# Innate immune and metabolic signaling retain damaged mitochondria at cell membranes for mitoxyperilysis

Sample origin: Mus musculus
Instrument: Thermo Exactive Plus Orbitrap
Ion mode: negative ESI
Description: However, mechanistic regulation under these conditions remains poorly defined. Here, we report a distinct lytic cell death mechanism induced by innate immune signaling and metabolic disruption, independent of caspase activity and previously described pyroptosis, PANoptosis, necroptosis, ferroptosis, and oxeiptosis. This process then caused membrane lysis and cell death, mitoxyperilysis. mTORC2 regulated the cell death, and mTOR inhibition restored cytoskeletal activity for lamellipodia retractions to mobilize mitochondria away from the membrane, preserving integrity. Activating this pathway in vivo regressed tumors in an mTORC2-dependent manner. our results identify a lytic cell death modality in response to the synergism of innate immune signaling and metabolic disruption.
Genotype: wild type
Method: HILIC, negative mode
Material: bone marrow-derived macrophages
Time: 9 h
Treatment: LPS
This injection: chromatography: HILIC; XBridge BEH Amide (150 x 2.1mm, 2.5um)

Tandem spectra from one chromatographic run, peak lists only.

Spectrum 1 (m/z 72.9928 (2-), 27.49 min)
strong (>30%): 72.993
weak (<5%): 50.472 51.531 52.436 52.905 53.016 53.543 54.096 60.102 78.993 80.480 80.488 80.727

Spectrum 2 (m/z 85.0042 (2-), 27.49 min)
strong (>30%): 85.004
medium (5-30%): 57.993
weak (<5%): 50.953 52.822 57.445 60.599 61.132 68.070 78.842 90.815 91.556

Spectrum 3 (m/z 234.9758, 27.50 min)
strong (>30%): 59.013
medium (5-30%): 131.973 175.963

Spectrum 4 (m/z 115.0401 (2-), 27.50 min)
strong (>30%): 71.050 115.040
medium (5-30%): 59.013 71.013 73.040 97.029
weak (<5%): 54.362 55.664 75.395 77.341 83.788 86.732 87.663 88.241 91.633 105.937 106.324 106.706

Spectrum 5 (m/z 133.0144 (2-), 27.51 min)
strong (>30%): 71.013 115.004 133.014
medium (5-30%): 72.993 89.024
weak (<5%): 75.008

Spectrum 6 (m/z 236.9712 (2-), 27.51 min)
strong (>30%): 194.982
medium (5-30%): 59.013 176.971

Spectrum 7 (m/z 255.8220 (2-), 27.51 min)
strong (>30%): 219.846
medium (5-30%): 237.938
weak (<5%): 195.928

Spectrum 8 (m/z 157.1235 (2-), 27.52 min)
strong (>30%): 114.989 157.124
medium (5-30%): 59.013 97.066 113.097 139.076
weak (<5%): 69.034 72.993 75.008 109.566 113.061 130.472 137.830 166.721

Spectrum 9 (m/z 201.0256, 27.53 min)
strong (>30%): 59.013
medium (5-30%): 157.036 201.026
weak (<5%): 159.015

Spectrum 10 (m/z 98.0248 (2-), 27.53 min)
strong (>30%): 98.025
weak (<5%): 58.603 61.257 62.134 68.066 68.591 70.771 73.574 80.014 83.674 91.633 92.040 92.355 108.430 109.641 116.034

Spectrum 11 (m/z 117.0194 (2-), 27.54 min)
strong (>30%): 73.029
medium (5-30%): 99.009 117.019
weak (<5%): 59.013

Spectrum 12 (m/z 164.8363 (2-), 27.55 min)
strong (>30%): 164.836
weak (<5%): 54.858 57.383 59.109 61.021 63.510 68.182 77.956 79.577 83.655 86.470 90.994 91.108 93.035 93.283 96.290 96.722 104.956 108.760 109.087 109.954

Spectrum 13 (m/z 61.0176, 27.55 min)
strong (>30%): 61.018
medium (5-30%): 60.988
weak (<5%): 60.993

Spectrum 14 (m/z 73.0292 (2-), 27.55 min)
strong (>30%): 73.029
weak (<5%): 60.559 66.119 66.199 66.891 67.519 75.181 81.266 89.122

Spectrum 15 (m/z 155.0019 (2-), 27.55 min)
strong (>30%): 51.107 56.990 59.013 63.143 64.465 68.882 75.939 79.813 80.983 81.479 84.705 91.633 96.969 106.570 112.115 112.923 137.061

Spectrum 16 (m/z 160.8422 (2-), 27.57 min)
strong (>30%): 160.842
weak (<5%): 59.013 73.029

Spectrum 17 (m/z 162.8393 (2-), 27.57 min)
strong (>30%): 162.839
weak (<5%): 119.050

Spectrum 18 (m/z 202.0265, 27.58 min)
strong (>30%): 59.013
medium (5-30%): 60.017 158.036 202.027
weak (<5%): 160.016

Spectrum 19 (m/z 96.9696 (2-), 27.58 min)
strong (>30%): 78.959
medium (5-30%): 96.970

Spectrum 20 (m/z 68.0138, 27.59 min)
strong (>30%): 50.003 68.014
weak (<5%): 65.998

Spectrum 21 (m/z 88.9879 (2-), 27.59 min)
strong (>30%): 59.013 60.993
medium (5-30%): 88.988
weak (<5%): 54.650 70.038 97.000 97.935 100.042

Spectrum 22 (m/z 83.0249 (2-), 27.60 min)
strong (>30%): 83.025
medium (5-30%): 65.014 81.034
weak (<5%): 51.018 63.087 63.703 65.478 66.532 71.691 72.723 74.566 78.109 89.337 90.642 95.504 99.272

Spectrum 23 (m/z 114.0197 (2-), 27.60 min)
strong (>30%): 96.009
medium (5-30%): 52.019 72.009 72.993 114.020
weak (<5%): 51.266 56.952 59.220 59.534 62.880 65.077 69.660 86.198 103.715 107.411 118.889 125.108

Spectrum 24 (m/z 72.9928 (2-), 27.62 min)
strong (>30%): 72.993
weak (<5%): 75.341 79.512 85.616 87.206 87.421

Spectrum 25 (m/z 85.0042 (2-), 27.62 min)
strong (>30%): 85.004
medium (5-30%): 57.993
weak (<5%): 59.013 59.025 68.174 70.714 86.936 103.146

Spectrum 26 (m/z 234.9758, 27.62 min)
strong (>30%): 59.013
medium (5-30%): 131.973 175.963

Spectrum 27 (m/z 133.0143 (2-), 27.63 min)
strong (>30%): 71.013 115.004 133.014
medium (5-30%): 72.993 89.024
weak (<5%): 59.013

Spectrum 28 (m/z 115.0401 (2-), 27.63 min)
strong (>30%): 71.050 115.040
medium (5-30%): 59.013 71.013 73.040 97.029
weak (<5%): 69.034 73.029 73.484 75.733 83.406 93.102 100.000 118.176 126.293

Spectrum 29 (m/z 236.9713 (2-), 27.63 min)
strong (>30%): 194.982
medium (5-30%): 59.013 176.971
weak (<5%): 152.972

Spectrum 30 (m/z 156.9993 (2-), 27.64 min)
strong (>30%): 114.989 156.999
medium (5-30%): 59.013 72.993 75.008 97.066 113.097 139.077
weak (<5%): 113.061

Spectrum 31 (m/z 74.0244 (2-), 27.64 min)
strong (>30%): 57.993 74.024
weak (<5%): 54.969 55.472 64.166 78.393 79.581 79.890 88.983 92.436

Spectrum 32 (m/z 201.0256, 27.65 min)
strong (>30%): 59.013
medium (5-30%): 157.036 201.026
weak (<5%): 159.015

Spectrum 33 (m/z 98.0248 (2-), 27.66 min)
strong (>30%): 98.025
weak (<5%): 50.502 57.472 59.869 61.654 64.540 67.273 70.029 91.633 100.059 109.677

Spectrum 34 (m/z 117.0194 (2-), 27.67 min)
strong (>30%): 73.029
medium (5-30%): 99.009 117.019
weak (<5%): 59.013

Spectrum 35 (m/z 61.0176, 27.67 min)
strong (>30%): 61.018
medium (5-30%): 60.988
weak (<5%): 60.993

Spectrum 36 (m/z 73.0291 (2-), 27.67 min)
strong (>30%): 73.029
weak (<5%): 51.768 55.160 76.925 78.989 82.891 85.203

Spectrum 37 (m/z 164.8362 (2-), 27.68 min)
strong (>30%): 164.836
weak (<5%): 62.148 65.761 67.017 71.389 73.479 85.991 91.633 93.034 118.951 121.066 128.348 137.673 149.010 167.715 170.279 176.042

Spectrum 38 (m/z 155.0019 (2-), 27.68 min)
strong (>30%): 50.886 52.278 53.106 53.325 56.360 56.622 56.869 58.972 67.078 75.597 77.544 110.086 111.082 111.708 113.577 123.803 127.076 127.704 140.052 160.562 174.985

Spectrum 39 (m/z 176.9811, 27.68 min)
strong (>30%): 132.991 176.981
medium (5-30%): 51.992 52.042 70.006 78.959 93.913 112.038 113.940 127.949 130.965 141.119

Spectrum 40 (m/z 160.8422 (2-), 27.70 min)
strong (>30%): 160.842
weak (<5%): 59.013 73.029

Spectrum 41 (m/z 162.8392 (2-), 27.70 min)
strong (>30%): 162.839
weak (<5%): 119.050

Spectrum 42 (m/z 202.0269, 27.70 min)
strong (>30%): 59.013
medium (5-30%): 60.017 158.036 202.027
weak (<5%): 160.016

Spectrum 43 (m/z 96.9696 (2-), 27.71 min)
strong (>30%): 78.959
medium (5-30%): 96.970

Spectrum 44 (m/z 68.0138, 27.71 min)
strong (>30%): 50.003 68.014
weak (<5%): 65.998

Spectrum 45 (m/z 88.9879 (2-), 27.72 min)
strong (>30%): 59.013 60.993 88.988
weak (<5%): 53.093 63.606 84.934

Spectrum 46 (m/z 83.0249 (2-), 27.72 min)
strong (>30%): 83.025
medium (5-30%): 65.014
weak (<5%): 56.689 74.989 75.914 86.248 93.906

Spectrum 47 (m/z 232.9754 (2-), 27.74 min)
strong (>30%): 59.013
medium (5-30%): 188.986
weak (<5%): 172.994

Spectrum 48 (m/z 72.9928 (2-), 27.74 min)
strong (>30%): 72.993
weak (<5%): 50.053 50.512 57.318 61.711 67.262 69.379 71.359 75.165

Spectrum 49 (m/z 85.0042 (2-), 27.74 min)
strong (>30%): 85.004
medium (5-30%): 57.993
weak (<5%): 59.013 64.568 64.629 64.740 72.071 72.131 72.535 73.455 96.865 98.254 99.434 104.552

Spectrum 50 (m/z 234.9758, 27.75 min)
strong (>30%): 59.013
medium (5-30%): 131.973 175.963

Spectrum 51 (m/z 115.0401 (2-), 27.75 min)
strong (>30%): 71.050 115.040
medium (5-30%): 59.013 71.013 97.030
weak (<5%): 53.233 66.279 72.993 73.029 73.040 73.123 74.057 85.541 91.668 101.991 104.768 110.523 110.760 111.081 133.300 133.839

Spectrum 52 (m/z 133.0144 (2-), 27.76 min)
strong (>30%): 71.013 115.004 133.014
medium (5-30%): 72.993 76.970 89.024

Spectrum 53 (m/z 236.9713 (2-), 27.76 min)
strong (>30%): 194.982
medium (5-30%): 59.013 176.971
weak (<5%): 152.971

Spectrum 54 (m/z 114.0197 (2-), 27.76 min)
strong (>30%): 96.009 114.020
medium (5-30%): 52.019 72.009 72.993 86.025
weak (<5%): 51.003 66.682 91.633 91.755 98.901 116.870 130.313 130.832 132.396

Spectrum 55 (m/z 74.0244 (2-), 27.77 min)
strong (>30%): 57.993 74.024
medium (5-30%): 58.005
weak (<5%): 54.947 62.911 63.572 77.208 82.341

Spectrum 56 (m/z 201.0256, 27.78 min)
strong (>30%): 59.013
medium (5-30%): 157.036 201.026
weak (<5%): 159.015

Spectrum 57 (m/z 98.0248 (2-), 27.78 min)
strong (>30%): 98.025
weak (<5%): 51.667 55.610 55.867 60.279 63.978 65.936 80.428 91.633 101.869 111.983

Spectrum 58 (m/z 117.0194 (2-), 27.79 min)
strong (>30%): 73.029 117.019
medium (5-30%): 99.009
weak (<5%): 59.013

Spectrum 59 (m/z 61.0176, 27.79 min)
strong (>30%): 61.018
medium (5-30%): 60.988
weak (<5%): 60.993

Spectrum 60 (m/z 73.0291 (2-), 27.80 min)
strong (>30%): 73.029
weak (<5%): 51.938 53.919 55.966 56.488 58.424 61.770 79.486 80.020 83.376 84.834
